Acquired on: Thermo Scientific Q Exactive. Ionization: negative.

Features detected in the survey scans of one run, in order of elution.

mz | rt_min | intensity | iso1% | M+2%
117.075 | 15.90 | 2.9e4 | - | -
199.947 | 15.90 | 2.9e4 | - | -
197.012 | 15.90 | 2.7e4 | - | -
98.956 | 15.91 | 3.8e4 | - | -
236.988 | 15.94 | 4.3e4 | - | -
190.936 | 15.95 | 2.7e4 | - | -
137.987 | 15.98 | 3.1e4 | - | -
357.938 | 15.98 | 2.7e4 | - | -
288.950 | 15.99 | 6.4e4 | - | -
293.997 | 16.00 | 1.1e5 | - | -
372.971 | 16.00 | 5.6e4 | - | -
120.987 | 16.00 | 3.1e4 | - | -
135.045 | 16.01 | 8.7e4 | - | -
194.819 | 16.01 | 5.3e4 | - | -
79.957 | 16.01 | 2.9e4 | - | -
191.105 | 16.01 | 2.6e4 | - | -
120.035 | 16.02 | 1.9e5 | - | -
77.015 | 16.02 | 3.9e4 | - | -
213.964 | 16.05 | 7.9e4 | - | -
260.910 | 16.05 | 4.1e4 | - | -
179.038 | 16.07 | 3.0e5 | - | -
92.034 | 16.13 | 6.4e4 | - | -
121.073 | 16.13 | 2.6e4 | - | -
94.951 | 16.15 | 7.1e4 | - | -
194.818 | 16.16 | 5.1e4 | - | -
194.992 | 16.22 | 4.8e4 | - | -
78.981 | 16.23 | 3.2e4 | - | -
306.076 | 16.25 | 2.9e4 | - | -
152.986 | 16.26 | 3.4e4 | - | -
140.964 | 16.35 | 1.0e5 | - | -
154.940 | 16.35 | 8.2e4 | - | -
116.973 | 16.35 | 3.5e4 | - | -
95.976 | 16.36 | 1.9e5 | - | -
124.052 | 16.38 | 1.6e5 | - | -
134.895 | 16.38 | 1.5e5 | - | -
269.212 | 16.38 | 9.2e4 | - | -
271.228 | 16.38 | 6.2e4 | - | -
117.075 | 16.38 | 3.2e4 | - | -
107.036 | 16.38 | 3.0e4 | - | -
154.939 | 16.44 | 8.5e4 | - | -
154.940 | 16.49 | 8.4e4 | - | -
94.951 | 16.49 | 7.6e4 | - | -
78.936 | 16.49 | 2.7e4 | - | -
141.071 | 16.56 | 1.0e5 | - | -
78.981 | 16.57 | 2.8e4 | - | -
279.233 | 16.60 | 4.1e4 | - | -
154.940 | 16.62 | 8.3e4 | - | -
124.052 | 16.63 | 1.7e5 | - | -
269.212 | 16.63 | 1.1e5 | - | -
164.072 | 16.63 | 1.1e5 | - | -
271.228 | 16.63 | 6.3e4 | - | -
173.118 | 16.63 | 5.5e4 | - | -
99.047 | 16.63 | 5.3e4 | - | -
158.082 | 16.63 | 3.8e4 | - | -
187.134 | 16.63 | 3.2e4 | - | -
155.108 | 16.63 | 3.1e4 | - | -
257.139 | 16.63 | 3.0e4 | - | -
165.078 | 16.63 | 2.9e4 | - | -
145.098 | 16.63 | 2.8e4 | - | -
138.971 | 16.78 | 9.3e4 | - | -
120.035 | 16.80 | 2.6e5 | - | -
83.050 | 16.80 | 2.6e4 | - | -
279.233 | 16.80 | 2.6e4 | - | -
154.940 | 16.82 | 9.4e4 | - | -
92.034 | 16.84 | 4.8e4 | - | -
155.064 | 16.86 | 9.6e4 | - | -
124.052 | 16.91 | 1.4e5 | - | -
164.072 | 16.91 | 9.4e4 | - | -
131.091 | 16.91 | 9.2e4 | - | -
269.212 | 16.91 | 8.8e4 | - | -
145.098 | 16.91 | 3.6e4 | - | -
117.075 | 16.91 | 3.1e4 | - | -
107.036 | 16.91 | 2.6e4 | - | -
172.098 | 16.91 | 2.6e4 | - | -
300.870 | 16.98 | 3.5e4 | - | -
270.935 | 17.09 | 3.4e4 | - | -
94.972 | 17.12 | 3.0e4 | - | -
92.034 | 17.15 | 6.0e4 | - | -
77.015 | 17.15 | 4.2e4 | - | -
120.038 | 17.15 | 4.1e4 | - | -
139.020 | 17.15 | 2.9e4 | - | -
127.997 | 17.15 | 2.9e4 | - | -
116.973 | 17.15 | 2.7e4 | - | -
111.020 | 17.16 | 2.8e5 | - | -
389.291 | 17.16 | 2.4e5 | 23 | -
124.052 | 17.16 | 1.3e5 | - | -
164.072 | 17.16 | 1.1e5 | - | -
224.165 | 17.16 | 9.0e4 | - | -
269.212 | 17.16 | 8.4e4 | - | -
155.064 | 17.16 | 8.1e4 | - | -
297.243 | 17.16 | 7.4e4 | - | -
213.150 | 17.16 | 6.6e4 | - | -
271.228 | 17.16 | 6.1e4 | - | -
299.201 | 17.16 | 5.4e4 | - | -
173.118 | 17.16 | 4.6e4 | - | -
158.082 | 17.16 | 3.8e4 | - | -
144.067 | 17.16 | 3.7e4 | - | -
109.030 | 17.16 | 3.1e4 | - | -
257.139 | 17.16 | 3.1e4 | - | -
121.073 | 17.16 | 2.6e4 | - | -
154.941 | 17.18 | 7.4e4 | - | -
164.072 | 17.21 | 5.1e4 | - | -
88.040 | 17.22 | 7.1e4 | - | -
240.871 | 17.24 | 3.8e4 | - | -
94.951 | 17.25 | 8.7e4 | - | -
173.957 | 17.27 | 2.1e5 | - | -
141.070 | 17.27 | 1.1e5 | - | -
194.993 | 17.28 | 5.6e4 | - | -
238.870 | 17.29 | 2.7e4 | - | -
140.963 | 17.30 | 1.0e5 | - | -
154.940 | 17.30 | 9.1e4 | - | -
94.951 | 17.30 | 8.6e4 | - | -
96.939 | 17.30 | 6.5e4 | - | -
194.819 | 17.30 | 5.7e4 | - | -
350.860 | 17.30 | 3.0e4 | - | -
196.903 | 17.31 | 1.3e5 | - | -
130.061 | 17.32 | 2.4e5 | - | -
94.030 | 17.32 | 2.2e5 | - | -
123.056 | 17.32 | 1.7e5 | - | -
135.045 | 17.32 | 1.7e5 | - | -
111.056 | 17.32 | 8.6e4 | - | -
137.072 | 17.32 | 8.5e4 | - | -
346.260 | 17.32 | 8.3e4 | - | -
125.036 | 17.32 | 6.6e4 | - | -
97.041 | 17.32 | 6.4e4 | - | -
99.047 | 17.32 | 6.3e4 | - | -
165.078 | 17.32 | 5.7e4 | - | -
151.051 | 17.32 | 5.0e4 | - | -
151.061 | 17.32 | 4.8e4 | - | -
235.181 | 17.32 | 3.6e4 | - | -
112.051 | 17.32 | 3.5e4 | - | -
139.051 | 17.32 | 3.3e4 | - | -
205.160 | 17.32 | 3.1e4 | - | -
153.067 | 17.32 | 3.0e4 | - | -
196.910 | 17.34 | 8.3e4 | - | -
273.883 | 17.35 | 9.6e4 | - | -
95.011 | 17.35 | 7.9e4 | - | -
97.001 | 17.35 | 5.7e4 | - | -
262.953 | 17.35 | 3.4e4 | - | -
177.903 | 17.35 | 3.2e4 | - | -
270.889 | 17.35 | 2.7e4 | - | -
196.904 | 17.36 | 8.3e4 | - | -
92.034 | 17.36 | 6.1e4 | - | -
192.911 | 17.38 | 2.8e5 | - | -
124.052 | 17.42 | 1.6e5 | - | -
135.051 | 17.42 | 1.0e5 | - | -
269.212 | 17.42 | 1.0e5 | - | -
164.072 | 17.42 | 6.9e4 | - | -
131.091 | 17.42 | 6.0e4 | - | -
271.228 | 17.42 | 5.6e4 | - | -
197.093 | 17.42 | 3.0e4 | - | -
158.082 | 17.42 | 2.6e4 | - | -
191.113 | 17.42 | 2.6e4 | - | -
127.948 | 17.44 | 5.8e4 | - | -
274.880 | 17.44 | 3.2e4 | - | -
95.011 | 17.46 | 8.1e4 | - | -
97.001 | 17.46 | 5.8e4 | - | -
194.994 | 17.46 | 4.5e4 | - | -
142.996 | 17.46 | 3.0e4 | - | -
140.964 | 17.47 | 1.0e5 | - | -
96.939 | 17.47 | 6.2e4 | - | -
141.071 | 17.49 | 9.5e4 | - | -
348.912 | 17.50 | 4.7e4 | - | -
253.924 | 17.50 | 4.0e4 | - | -
247.990 | 17.51 | 4.1e4 | - | -
330.902 | 17.52 | 8.1e4 | - | -
312.891 | 17.52 | 7.2e4 | - | -
254.921 | 17.52 | 3.0e4 | - | -
271.228 | 17.54 | 5.7e4 | - | -
92.034 | 17.56 | 6.8e4 | - | -
196.073 | 17.56 | 2.6e4 | - | -
234.914 | 17.57 | 2.9e5 | - | -
95.010 | 17.58 | 8.6e4 | - | -
194.819 | 17.59 | 3.6e4 | - | -
140.986 | 17.59 | 3.0e4 | - | -
237.958 | 17.60 | 5.1e4 | - | -
188.905 | 17.60 | 3.1e4 | - | -
197.012 | 17.60 | 2.8e4 | - | -
314.931 | 17.61 | 7.1e4 | - | -
286.912 | 17.64 | 3.5e4 | - | -
278.000 | 17.65 | 1.5e5 | - | -
315.927 | 17.66 | 4.1e4 | - | -
237.950 | 17.67 | 1.7e5 | - | -
155.063 | 17.69 | 9.8e4 | - | -
124.052 | 17.71 | 1.1e5 | - | -
92.034 | 17.74 | 6.8e4 | - | -
130.957 | 17.74 | 4.9e4 | - | -
77.015 | 17.74 | 3.5e4 | - | -
94.972 | 17.74 | 2.6e4 | - | -
118.051 | 17.74 | 2.5e4 | - | -
120.035 | 17.75 | 2.2e5 | - | -
154.940 | 17.75 | 1.1e5 | - | -
173.031 | 17.78 | 2.9e4 | - | -
166.984 | 17.79 | 1.6e5 | - | -
94.951 | 17.79 | 1.1e5 | - | -
173.957 | 17.80 | 2.8e5 | 14 | -
210.932 | 17.80 | 1.4e5 | - | -
209.934 | 17.80 | 3.1e4 | - | -
140.964 | 17.82 | 6.5e4 | - | -
337.898 | 17.83 | 6.3e4 | - | -
232.925 | 17.84 | 1.3e5 | - | -
339.927 | 17.84 | 6.7e4 | - | -
233.979 | 17.84 | 4.1e4 | - | -
193.026 | 17.84 | 3.3e4 | - | -
194.993 | 17.84 | 2.9e4 | - | -
173.031 | 17.85 | 2.9e4 | - | -
121.072 | 17.85 | 2.9e4 | - | -
95.010 | 17.86 | 1.1e5 | - | -
155.064 | 17.86 | 1.1e5 | - | -
459.327 | 17.87 | 2.3e5 | 33 | 6
155.947 | 17.87 | 1.2e5 | - | -
357.938 | 17.87 | 3.4e4 | - | -
336.898 | 17.88 | 2.9e5 | - | -
94.951 | 17.88 | 1.1e5 | - | -
519.347 | 17.88 | 7.5e4 | - | -
335.902 | 17.88 | 6.7e4 | - | -
522.322 | 17.89 | 6.7e4 | 35 | -
338.895 | 17.89 | 3.3e4 | - | -
174.955 | 17.90 | 1.9e5 | - | -
200.023 | 17.90 | 3.6e4 | - | -
227.005 | 17.91 | 4.3e4 | - | -
121.073 | 17.91 | 2.5e4 | - | -
165.041 | 17.92 | 3.1e4 | - | -
136.991 | 17.94 | 2.3e5 | - | -
95.011 | 17.94 | 9.6e4 | - | -
141.071 | 17.94 | 5.7e4 | - | -
380.905 | 17.96 | 8.1e4 | 29 | -
96.977 | 17.97 | 2.8e5 | - | -
300.968 | 17.97 | 6.4e4 | - | -
140.963 | 17.98 | 7.1e4 | - | -
172.885 | 17.98 | 3.0e4 | - | -
156.944 | 17.99 | 7.6e4 | - | -
96.985 | 17.99 | 7.0e4 | - | -
77.969 | 18.00 | 2.7e4 | - | -
196.994 | 18.02 | 1.8e5 | - | -
379.909 | 18.02 | 4.3e4 | - | -
418.901 | 18.02 | 3.3e4 | - | -
94.951 | 18.03 | 1.2e5 | - | -
154.940 | 18.05 | 1.1e5 | - | -
120.987 | 18.05 | 3.4e4 | - | -
402.359 | 18.10 | 9.3e4 | 23 | -
430.390 | 18.11 | 2.1e5 | 26 | -
94.951 | 18.14 | 9.9e4 | - | -
154.940 | 18.15 | 9.1e4 | - | -
165.041 | 18.15 | 4.6e4 | - | -
165.040 | 18.23 | 3.3e4 | - | -
140.964 | 18.27 | 5.2e4 | - | -
83.001 | 18.27 | 2.7e4 | - | -
157.976 | 18.28 | 4.3e4 | - | -
96.977 | 18.30 | 1.6e5 | - | -
155.064 | 18.32 | 8.1e4 | - | -
154.939 | 18.35 | 7.5e4 | - | -
94.951 | 18.35 | 6.6e4 | - | -
140.963 | 18.35 | 5.2e4 | - | -
96.977 | 18.37 | 1.6e5 | - | -
165.041 | 18.37 | 3.8e4 | - | -
83.001 | 18.38 | 2.9e4 | - | -
154.940 | 18.41 | 7.8e4 | - | -
94.951 | 18.41 | 7.6e4 | - | -
140.963 | 18.41 | 5.4e4 | - | -
95.010 | 18.44 | 7.6e4 | - | -
154.939 | 18.44 | 6.7e4 | - | -
94.951 | 18.49 | 8.0e4 | - | -
155.064 | 18.55 | 6.8e4 | - | -
95.011 | 18.55 | 6.4e4 | - | -
141.071 | 18.55 | 4.7e4 | - | -
94.951 | 18.56 | 8.0e4 | - | -
83.050 | 18.56 | 2.6e4 | - | -
248.973 | 18.60 | 3.3e4 | - | -
155.063 | 18.65 | 7.2e4 | - | -
95.010 | 18.66 | 8.3e4 | - | -
242.961 | 18.66 | 2.9e4 | - | -
302.928 | 18.67 | 9.1e4 | - | -
258.975 | 18.67 | 3.8e4 | - | -
118.918 | 18.68 | 2.8e4 | - | -
301.932 | 18.69 | 5.1e4 | - | -
356.171 | 18.70 | 2.8e4 | - | -
83.001 | 18.73 | 4.4e4 | - | -
141.071 | 18.76 | 5.3e4 | - | -
83.049 | 18.76 | 4.3e4 | - | -
165.041 | 18.80 | 3.7e4 | - | -
83.050 | 18.81 | 3.1e4 | - | -
154.940 | 18.83 | 6.7e4 | - | -
140.963 | 18.83 | 5.7e4 | - | -
94.951 | 18.84 | 7.5e4 | - | -
83.001 | 18.84 | 4.6e4 | - | -
95.010 | 18.88 | 7.4e4 | - | -
155.063 | 18.88 | 6.3e4 | - | -
154.940 | 19.01 | 6.0e4 | - | -
83.050 | 19.01 | 2.6e4 | - | -
155.063 | 19.04 | 5.9e4 | - | -
94.951 | 19.09 | 6.2e4 | - | -
154.940 | 19.09 | 5.8e4 | - | -
141.071 | 19.20 | 4.9e4 | - | -
155.064 | 19.20 | 4.8e4 | - | -
83.050 | 19.20 | 3.3e4 | - | -
95.010 | 19.31 | 5.7e4 | - | -
155.064 | 19.34 | 4.6e4 | - | -
121.031 | 19.56 | 7.7e4 | - | -
141.070 | 19.56 | 7.2e4 | - | -
83.001 | 19.59 | 4.1e4 | - | -
155.064 | 19.62 | 3.5e4 | - | -
173.957 | 19.73 | 6.8e4 | - | -
140.964 | 19.79 | 7.8e4 | - | -
83.050 | 19.79 | 3.4e4 | - | -
173.957 | 19.80 | 6.4e4 | - | -
140.963 | 19.93 | 8.4e4 | - | -
83.001 | 19.93 | 4.5e4 | - | -
